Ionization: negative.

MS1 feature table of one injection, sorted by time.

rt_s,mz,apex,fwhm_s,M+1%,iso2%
85,289.141,1.7e6,5,-,-
85,456.174,1.6e6,2,-,-
85,401.077,1.5e6,8,-,-
85,453.210,1.5e6,4,-,-
85,318.130,1.4e6,3,-,-
85,494.199,1.3e6,4,-,-
85,245.060,1.3e6,5,-,-
85,157.076,1.3e6,4,-,-
85,186.124,1.3e6,4,-,-
85,227.067,1.3e6,7,-,-
85,417.163,1.2e6,4,-,-
85,587.130,1.2e6,9,-,-
85,289.104,1.2e6,8,-,-
85,415.147,1.1e6,2,-,-
85,244.119,1.1e6,3,-,-
85,341.183,1.1e6,7,-,-
85,443.143,1.1e6,8,-,-
85,611.136,1.1e6,2,-,-
85,334.060,1.0e6,3,-,-
85,235.072,1.0e6,3,-,-
85,690.225,1.0e6,3,-,-
85,277.086,9.8e5,3,-,-
85,321.075,9.3e5,4,-,-
85,138.055,9.3e5,12,-,-
85,430.230,9.1e5,8,-,-
85,417.199,9.0e5,19,-,-
86,300.120,6.6e6,3,14,-
86,328.115,6.3e6,6,12,-
86,273.073,5.6e6,4,-,-
86,188.092,5.5e6,3,-,-
86,393.188,4.5e6,4,21,-
86,358.126,4.0e6,3,-,-
86,267.073,3.9e6,6,-,-
86,317.099,3.8e6,3,-,-
86,649.081,3.8e6,4,-,-
86,298.104,3.8e6,3,-,-
86,270.110,3.7e6,5,-,-
86,316.115,3.7e6,4,-,-
86,184.061,3.5e6,3,-,-
86,304.526,3.2e6,4,-,-
